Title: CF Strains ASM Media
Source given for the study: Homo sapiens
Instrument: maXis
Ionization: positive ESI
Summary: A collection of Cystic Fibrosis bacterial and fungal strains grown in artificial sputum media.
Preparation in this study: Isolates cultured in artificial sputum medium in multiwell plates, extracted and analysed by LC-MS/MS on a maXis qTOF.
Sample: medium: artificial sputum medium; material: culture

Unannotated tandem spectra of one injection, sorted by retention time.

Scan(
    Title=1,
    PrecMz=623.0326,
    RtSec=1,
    masses=[125.9898, 155.9597, 167.9987, 209.0657, 246.9892, 248.9815, 289.9430, 290.9264, 291.9272, 331.9584, 351.3614, 351.9519, 352.9638, 353.9617, 373.9544, 393.9727, 413.9784, 415.9716, 445.8772, 455.9953, 457.9774, 475.9863, 477.9886, 478.9981, 516.0031, 538.0080, 540.0036, 558.0151, 559.0198, 623.0332],
    heights=[10, 12, 12, 15, 11, 14, 16, 10, 11, 14, 14, 10, 10, 12, 15, 17, 16, 24, 15, 22, 13, 17, 39, 8, 12, 11, 99, 41, 14, 100]
)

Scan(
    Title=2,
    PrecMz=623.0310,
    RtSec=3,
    masses=[125.9944, 186.9666, 247.9287, 269.9356, 331.9512, 333.9531, 334.9343, 349.9649, 352.9582, 353.9560, 367.2192, 373.9612, 393.9715, 394.0325, 413.9822, 415.0003, 415.9728, 435.9843, 456.0021, 457.9841, 475.9876, 477.9899, 482.5394, 533.4095, 539.8332, 540.0068, 541.0134, 558.0174, 558.0904, 602.0316, 619.5796, 623.0311],
    heights=[17, 8, 8, 9, 14, 7, 7, 7, 11, 7, 11, 13, 17, 10, 12, 11, 15, 10, 21, 26, 25, 58, 12, 11, 10, 100, 11, 30, 8, 12, 10, 84]
)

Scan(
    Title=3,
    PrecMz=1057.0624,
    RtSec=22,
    masses=[121.0679, 136.0626, 137.0659, 138.0945, 139.0507, 159.0385, 175.0041, 922.0132],
    heights=[11, 100, 8, 10, 5, 4, 12, 8]
)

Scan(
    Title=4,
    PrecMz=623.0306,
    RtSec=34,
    masses=[168.0009, 168.9753, 186.9650, 189.0146, 226.0264, 242.0038, 247.9326, 267.9474, 269.9327, 287.9441, 288.9281, 308.9435, 353.9600, 373.9640, 374.0234, 391.9768, 393.9745, 411.9784, 413.9758, 415.9751, 416.9514, 434.9658, 441.0963, 455.9901, 475.9953, 477.9922, 478.9850, 495.9909, 520.0021, 540.0038, 540.0732, 541.0107, 558.0158, 602.0242, 620.9412, 623.0327],
    heights=[11, 13, 13, 15, 12, 13, 10, 11, 12, 26, 11, 15, 21, 14, 15, 20, 19, 14, 18, 30, 12, 11, 13, 19, 33, 52, 18, 11, 14, 100, 10, 17, 29, 13, 12, 97]
)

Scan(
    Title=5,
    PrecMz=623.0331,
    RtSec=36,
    masses=[121.0131, 125.9906, 126.9915, 195.0885, 248.9843, 289.9365, 290.0035, 291.9427, 331.9529, 333.9510, 351.9620, 373.9648, 393.9682, 413.9867, 414.0450, 415.9695, 433.9942, 455.9823, 475.9896, 476.9888, 477.9923, 478.9760, 540.0038, 541.0087, 558.0175, 559.0245, 617.6166, 623.0332],
    heights=[12, 10, 14, 12, 9, 12, 17, 12, 17, 16, 12, 14, 20, 11, 13, 24, 12, 21, 23, 13, 31, 11, 79, 21, 35, 13, 14, 100]
)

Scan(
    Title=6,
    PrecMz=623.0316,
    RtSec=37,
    masses=[86.0953, 99.9987, 159.0266, 186.9704, 190.9818, 245.9330, 287.9511, 289.9457, 290.9283, 291.1404, 309.9462, 329.9620, 331.9530, 353.9518, 354.9471, 391.9754, 393.9707, 394.9708, 411.9864, 413.9735, 414.9638, 415.9827, 433.7997, 455.9787, 457.9883, 475.9914, 477.9897, 478.9860, 495.9958, 540.0066, 541.0178, 558.0154, 559.0401, 620.8865, 623.0334],
    heights=[13, 14, 11, 15, 14, 10, 9, 15, 8, 14, 21, 22, 26, 11, 12, 13, 28, 12, 11, 15, 19, 17, 17, 27, 22, 36, 39, 11, 15, 100, 18, 27, 9, 13, 75]
)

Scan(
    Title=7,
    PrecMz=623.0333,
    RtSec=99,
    masses=[187.9556, 208.9850, 212.9143, 224.9964, 268.9306, 291.9392, 310.0030, 331.9507, 351.9669, 352.9519, 353.9642, 371.9731, 392.0344, 393.9766, 396.7994, 411.9849, 412.7841, 413.9803, 415.9621, 420.9050, 436.5075, 455.9926, 471.7580, 475.9961, 477.9870, 507.8619, 512.7835, 519.9940, 540.0044, 540.0715, 541.0162, 547.9041, 558.0143, 569.4218, 602.0267, 623.0303],
    heights=[14, 15, 23, 16, 14, 16, 13, 28, 19, 13, 14, 17, 16, 31, 15, 15, 15, 24, 21, 14, 15, 20, 16, 17, 51, 17, 14, 17, 88, 17, 25, 15, 44, 16, 15, 100]
)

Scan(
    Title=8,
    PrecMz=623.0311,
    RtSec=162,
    masses=[129.9635, 197.0286, 248.9897, 268.9927, 285.9507, 287.9460, 309.9471, 332.2454, 350.9572, 351.9563, 352.9300, 353.9523, 373.9550, 393.9734, 414.9778, 415.9670, 435.9762, 440.8000, 451.2659, 455.9101, 458.9413, 475.9989, 477.9897, 478.9921, 492.0925, 496.9816, 503.5484, 535.2155, 539.0624, 540.0064, 541.0081, 557.9632, 558.0163, 610.1113, 613.6122, 623.0255],
    heights=[11, 11, 9, 11, 14, 11, 10, 10, 11, 15, 9, 10, 10, 23, 13, 14, 11, 10, 9, 11, 10, 9, 31, 13, 10, 10, 12, 9, 15, 100, 10, 9, 23, 9, 9, 79]
)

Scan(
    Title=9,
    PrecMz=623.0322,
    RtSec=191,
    masses=[136.9276, 155.0202, 155.1193, 189.9614, 217.9913, 229.9704, 248.9835, 250.9604, 265.9531, 267.1376, 270.9884, 300.9322, 308.9436, 319.1236, 330.0390, 331.9440, 347.1783, 352.9371, 373.9593, 391.9883, 393.9718, 413.9756, 415.9771, 455.9891, 456.9838, 469.1972, 470.1019, 475.9891, 477.9912, 479.0354, 509.7365, 540.0045, 541.0143, 558.0162, 560.0219, 623.0306],
    heights=[12, 11, 10, 12, 11, 10, 12, 11, 11, 10, 10, 10, 12, 12, 10, 12, 12, 10, 11, 13, 20, 26, 11, 35, 11, 10, 10, 18, 33, 11, 12, 100, 15, 12, 12, 77]
)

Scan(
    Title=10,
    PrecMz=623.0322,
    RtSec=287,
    masses=[69.0891, 80.9475, 105.9835, 112.0938, 125.9945, 232.9401, 246.9737, 249.0398, 256.7720, 267.0563, 268.9373, 270.9196, 288.9974, 289.9478, 310.9873, 331.9500, 351.9657, 353.0474, 353.9481, 393.9745, 411.9886, 413.9784, 414.9550, 415.9711, 455.9848, 475.9915, 477.9926, 478.9830, 495.0204, 540.0041, 540.1152, 541.0140, 558.0204, 559.0087, 567.0386, 623.0331],
    heights=[13, 13, 12, 13, 15, 13, 11, 12, 13, 12, 12, 11, 14, 15, 15, 18, 12, 14, 12, 15, 13, 14, 12, 22, 12, 14, 63, 11, 12, 89, 12, 17, 21, 13, 12, 100]
)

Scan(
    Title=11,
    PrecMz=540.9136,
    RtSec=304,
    masses=[131.0012, 144.9671, 153.0000, 154.9971, 200.9554, 202.9506, 210.0671, 268.1132, 274.0268, 274.0600, 284.0849, 291.9926, 301.9918, 310.9699, 337.6625, 352.9505, 353.9501, 354.2625, 354.9464, 355.9454, 356.9502, 379.0352, 380.0389, 380.0876, 381.0316, 381.0801, 382.0312, 383.0695, 440.9504, 444.9274, 445.9275, 446.9262, 459.9378, 460.0536, 538.9176, 540.9167],
    heights=[6, 8, 29, 8, 26, 19, 23, 6, 15, 7, 6, 7, 8, 7, 7, 71, 23, 6, 85, 19, 7, 100, 34, 6, 99, 8, 28, 7, 8, 13, 7, 8, 6, 7, 14, 31]
)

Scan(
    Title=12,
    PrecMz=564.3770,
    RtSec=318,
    masses=[107.0853, 146.9941, 164.9300, 172.9963, 181.1562, 182.9532, 223.0537, 228.1322, 234.9011, 266.9654, 300.8666, 305.9947, 311.1101, 341.1598, 341.2406, 347.2115, 358.8303, 378.9217, 387.1889, 391.9677, 394.7511, 396.3008, 399.2465, 409.2299, 431.1047, 436.9355, 472.3629, 473.1927, 489.2084, 506.9934, 515.2038, 520.0430, 564.3817],
    heights=[19, 13, 20, 20, 10, 14, 26, 21, 31, 14, 14, 19, 12, 14, 16, 13, 14, 19, 18, 12, 15, 17, 17, 19, 13, 19, 19, 11, 14, 18, 21, 20, 100]
)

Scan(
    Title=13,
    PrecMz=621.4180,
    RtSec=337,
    masses=[110.0679, 156.0739, 192.8960, 205.8761, 213.1815, 218.9992, 222.9380, 246.9301, 283.9007, 289.9398, 311.9523, 330.9606, 331.9586, 332.9199, 351.9596, 392.4009, 393.9686, 409.1604, 410.1619, 412.2072, 455.9807, 455.9987, 456.0123, 457.9822, 458.9823, 469.3567, 477.8094, 477.9880, 479.0007, 520.0432, 540.0024, 540.0632, 541.0016, 546.8767, 558.0167, 621.4173],
    heights=[12, 11, 13, 11, 10, 11, 13, 12, 13, 12, 11, 10, 38, 11, 11, 15, 11, 24, 11, 15, 30, 17, 11, 10, 13, 13, 10, 10, 18, 12, 43, 15, 14, 11, 25, 100]
)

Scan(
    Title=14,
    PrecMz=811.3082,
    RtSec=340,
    masses=[200.1575, 410.1589, 425.1347, 426.1388, 427.1385],
    heights=[5, 4, 100, 34, 16]
)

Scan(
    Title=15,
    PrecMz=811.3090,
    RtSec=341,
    masses=[131.0011, 143.8157, 148.8702, 158.9152, 184.0626, 199.1633, 317.3504, 328.1816, 381.1265, 398.4682, 409.1637, 410.1672, 420.7583, 421.9661, 423.3228, 425.1353, 425.1995, 425.2309, 426.1400, 426.2271, 427.1486, 428.1364, 439.0404, 480.7813, 539.0391, 540.8221, 624.7560, 696.3152, 778.4277],
    heights=[4, 4, 5, 4, 4, 5, 5, 5, 4, 4, 5, 6, 5, 5, 6, 100, 6, 6, 21, 5, 11, 10, 5, 4, 7, 5, 5, 4, 4]
)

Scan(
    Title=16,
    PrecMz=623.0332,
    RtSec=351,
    masses=[52.8959, 99.0884, 99.9888, 137.9483, 178.9743, 185.0330, 186.9542, 244.9257, 250.9131, 261.0453, 283.2780, 296.2197, 299.2600, 331.9630, 346.0163, 351.9640, 353.9434, 369.1571, 391.9915, 393.9729, 394.0367, 395.9608, 413.9769, 415.9747, 435.9764, 444.3297, 475.9948, 477.9901, 534.9813, 540.0085, 541.0248, 551.2271, 557.0576, 558.0226, 613.1054, 623.0266],
    heights=[19, 28, 20, 19, 16, 17, 18, 18, 16, 16, 16, 16, 23, 27, 19, 29, 18, 17, 24, 31, 16, 18, 24, 19, 21, 20, 22, 56, 19, 65, 54, 16, 20, 54, 16, 100]
)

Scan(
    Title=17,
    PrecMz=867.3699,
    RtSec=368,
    masses=[113.0576, 119.0835, 202.9826, 234.8279, 235.0168, 261.9033, 286.9969, 309.1706, 437.1936, 438.2025, 439.2029, 453.1682, 453.3118, 453.6632, 454.1699, 454.2280, 454.3239, 455.1702, 456.9037, 501.0445, 726.0369, 749.0063, 792.0414],
    heights=[4, 6, 5, 5, 7, 5, 6, 8, 14, 6, 8, 100, 5, 4, 35, 5, 5, 19, 4, 5, 4, 4, 6]
)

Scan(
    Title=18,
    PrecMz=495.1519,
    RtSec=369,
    masses=[80.0717, 184.0679, 234.8827, 238.9090, 264.2795, 265.1786, 277.1088, 277.1486, 282.1347, 310.7559, 323.0414, 347.2224, 377.1899, 379.2930, 397.3777, 418.1567, 421.0351, 432.1493, 437.1912, 438.1972],
    heights=[11, 10, 14, 10, 11, 13, 14, 8, 7, 7, 10, 9, 6, 6, 7, 6, 9, 5, 100, 9]
)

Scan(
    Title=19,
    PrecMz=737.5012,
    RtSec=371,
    masses=[180.9129, 184.0755, 193.0782, 209.0858, 234.1736, 243.2456, 258.9554, 280.2949, 291.2119, 321.2079, 336.8339, 354.7453, 381.2975, 437.1898, 438.1934, 439.1990, 453.1683, 465.3344, 474.9935, 509.2968, 515.1138, 531.7356, 541.0120, 563.1829, 567.3134, 573.9660, 586.9686, 607.0565, 622.9989, 654.9949, 672.9424, 675.0067, 699.3930, 702.0450, 722.9609, 737.5004],
    heights=[14, 30, 10, 12, 9, 9, 15, 7, 18, 13, 11, 8, 10, 63, 13, 11, 14, 11, 8, 11, 8, 9, 10, 11, 8, 10, 7, 9, 8, 10, 9, 8, 8, 9, 8, 100]
)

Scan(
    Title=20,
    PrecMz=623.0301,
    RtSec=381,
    masses=[81.0906, 99.9946, 131.0146, 149.9635, 150.0146, 160.0095, 184.9697, 188.0154, 212.9229, 237.1178, 243.9805, 269.9338, 270.9806, 275.1532, 290.9310, 308.9431, 329.9541, 331.9504, 351.9803, 353.9589, 354.9357, 356.7806, 365.1230, 393.9804, 400.9557, 413.9790, 414.0143, 416.9582, 475.9944, 477.9848, 540.0032, 541.0082, 565.1443, 597.4210, 619.8116, 623.0310],
    heights=[14, 13, 13, 19, 16, 16, 13, 16, 13, 15, 15, 14, 16, 14, 15, 17, 23, 13, 14, 14, 20, 13, 16, 28, 13, 18, 14, 25, 36, 34, 69, 36, 18, 15, 15, 100]
)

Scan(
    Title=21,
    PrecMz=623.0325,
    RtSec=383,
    masses=[83.0535, 117.0165, 148.1894, 168.0024, 172.9935, 208.9676, 232.9247, 248.9141, 268.0087, 269.9367, 271.9608, 287.9505, 288.9363, 291.9820, 296.2672, 308.7650, 329.9699, 332.0313, 333.9484, 351.9498, 352.9612, 393.9660, 395.2722, 413.9790, 415.9747, 455.9871, 456.8014, 475.9935, 477.9890, 478.9173, 540.0048, 558.0208, 618.5554, 620.4008, 621.4149, 623.0312],
    heights=[26, 17, 22, 24, 18, 17, 18, 17, 20, 21, 16, 19, 19, 19, 19, 16, 16, 18, 20, 19, 17, 47, 21, 25, 18, 24, 17, 24, 59, 16, 100, 29, 17, 18, 17, 67]
)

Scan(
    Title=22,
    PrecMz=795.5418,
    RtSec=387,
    masses=[117.0901, 164.9326, 256.9887, 263.0854, 291.0693, 306.8542, 311.2714, 360.9950, 367.1489, 378.1521, 385.3020, 401.2151, 434.9724, 454.1886, 462.8591, 470.6623, 510.9669, 521.1860, 522.9755, 535.0823, 548.0021, 557.0480, 598.3016, 601.5004, 607.5529, 631.8117, 633.8419, 651.9103, 656.9956, 717.0401, 718.9736, 730.9680, 733.4584, 752.9070, 779.6987, 795.5425],
    heights=[11, 8, 12, 10, 7, 8, 7, 8, 9, 10, 9, 7, 9, 9, 7, 14, 8, 7, 11, 9, 11, 8, 13, 8, 13, 9, 10, 8, 12, 8, 7, 9, 8, 12, 10, 100]
)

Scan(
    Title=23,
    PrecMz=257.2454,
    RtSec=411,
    masses=[76.0138, 104.0493, 131.0005, 146.0576, 147.0704, 149.0156, 161.0446, 166.9759, 174.0514, 174.9126, 175.0638, 186.0555, 188.0696, 191.0916, 202.0856, 203.1354, 212.1115, 214.0818, 243.1057],
    heights=[13, 11, 22, 25, 35, 12, 11, 14, 10, 10, 100, 12, 48, 16, 11, 11, 13, 16, 9]
)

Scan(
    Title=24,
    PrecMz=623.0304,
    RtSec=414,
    masses=[80.9510, 191.9637, 199.0033, 228.9885, 232.9156, 247.9439, 250.9096, 287.9438, 288.0146, 289.9449, 292.9815, 297.6991, 309.6739, 311.9434, 331.9698, 347.2260, 351.9656, 352.9985, 391.9831, 393.9731, 395.9571, 396.2371, 413.9721, 416.9559, 455.9929, 457.9875, 475.9893, 477.9927, 478.9991, 496.0687, 540.0118, 558.0117, 558.1129, 605.4551, 607.7611, 623.0278],
    heights=[21, 24, 17, 19, 21, 18, 18, 17, 17, 21, 21, 26, 17, 22, 17, 18, 19, 23, 18, 20, 19, 18, 23, 21, 20, 25, 27, 59, 17, 22, 51, 59, 20, 17, 17, 100]
)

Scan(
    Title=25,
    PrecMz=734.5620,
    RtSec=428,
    masses=[111.1193, 184.0725, 185.0861, 235.0137, 250.1043, 261.1382, 261.2539, 265.2661, 266.8841, 301.2148, 313.2770, 338.8065, 341.2955, 351.1412, 355.3181, 390.9685, 409.1010, 477.7654, 481.2695, 491.0654, 501.3871, 502.7902, 563.4985, 591.5354, 592.5408, 593.5295, 610.1405, 617.5476, 621.0500, 641.3303, 644.0109, 644.9852, 701.4020, 718.5042, 726.6743, 734.5721],
    heights=[14, 100, 15, 9, 11, 8, 11, 11, 17, 10, 10, 12, 8, 9, 14, 11, 9, 10, 11, 8, 10, 9, 8, 8, 29, 8, 11, 8, 8, 9, 8, 12, 9, 8, 8, 9]
)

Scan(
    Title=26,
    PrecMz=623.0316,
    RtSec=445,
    masses=[105.9876, 158.1019, 206.9727, 260.8718, 269.9390, 279.0582, 287.1924, 288.0015, 289.9614, 297.9121, 342.8914, 354.9399, 371.9734, 378.2526, 393.9721, 415.9749, 416.9709, 420.1716, 425.3951, 449.3677, 455.9833, 457.9980, 472.1167, 475.9934, 477.9866, 478.9875, 494.0104, 532.4600, 539.9583, 540.0029, 540.0968, 557.7285, 559.0109, 617.0690, 620.3623, 623.0320],
    heights=[15, 17, 27, 17, 15, 19, 17, 15, 16, 15, 17, 16, 19, 17, 29, 32, 32, 25, 18, 20, 23, 19, 15, 29, 27, 16, 16, 19, 16, 100, 19, 19, 17, 24, 21, 73]
)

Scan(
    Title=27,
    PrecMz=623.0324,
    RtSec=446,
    masses=[104.1091, 124.0009, 146.9844, 151.0342, 157.1011, 158.9878, 184.0701, 204.9698, 206.9783, 226.9716, 231.9036, 242.2872, 250.9696, 266.9815, 269.9421, 297.0857, 306.9411, 311.9474, 353.9592, 393.9790, 411.9889, 415.9784, 470.0714, 475.9947, 477.9864, 498.2052, 505.0302, 523.8575, 540.0046, 543.0154, 558.0130, 574.1084, 602.0315, 602.0803, 620.3665, 623.0402],
    heights=[25, 20, 25, 24, 27, 19, 21, 21, 26, 28, 21, 21, 25, 21, 22, 25, 21, 20, 25, 24, 20, 34, 21, 41, 47, 21, 20, 28, 84, 20, 26, 20, 24, 21, 21, 100]
)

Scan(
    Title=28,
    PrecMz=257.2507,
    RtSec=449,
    masses=[72.1003, 91.0563, 115.0532, 129.0609, 132.0521, 132.9628, 146.0594, 147.0739, 149.0096, 161.0495, 161.9795, 175.0637, 176.0703, 181.0893, 186.0566, 187.0547, 188.0697, 188.1111, 189.0775, 200.0733, 202.0774, 210.0929],
    heights=[11, 13, 9, 15, 13, 13, 31, 20, 11, 13, 10, 100, 10, 13, 10, 25, 20, 12, 14, 15, 8, 10]
)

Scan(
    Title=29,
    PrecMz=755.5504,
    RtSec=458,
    masses=[86.0990, 91.0582, 101.1090, 129.0992, 146.9797, 157.1227, 164.0102, 168.8978, 184.0721, 231.0780, 263.2305, 323.2918, 324.1967, 339.2789, 344.0223, 381.2974, 385.2123, 385.2396, 400.2321, 427.2379, 439.1739, 456.3262, 483.4177, 506.8234, 510.2796, 564.5137, 587.2815, 588.8337, 604.2580, 617.5430, 650.3277, 651.4130, 659.2444, 660.5823, 692.3609, 698.5414],
    heights=[15, 14, 13, 11, 20, 10, 17, 10, 100, 9, 12, 12, 15, 10, 11, 10, 10, 11, 15, 13, 11, 10, 11, 12, 10, 18, 11, 14, 9, 11, 11, 10, 10, 10, 10, 10]
)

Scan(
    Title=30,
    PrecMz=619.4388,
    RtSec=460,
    masses=[121.0223, 139.1135, 164.9301, 184.0789, 206.9663, 269.0255, 274.9262, 285.9542, 289.9514, 295.7513, 301.0668, 304.1548, 321.2401, 329.9574, 330.9498, 332.9598, 333.9544, 371.9688, 393.9759, 394.0132, 414.9805, 415.1911, 434.9685, 470.2788, 477.9973, 479.0018, 480.2066, 488.9010, 535.5547, 540.0013, 542.0206, 558.0190, 559.0065, 559.9045, 617.7015, 619.4359],
    heights=[36, 23, 23, 26, 30, 24, 27, 32, 27, 39, 31, 23, 43, 27, 33, 23, 26, 38, 32, 30, 38, 32, 30, 29, 49, 33, 33, 24, 27, 100, 25, 45, 35, 27, 30, 79]
)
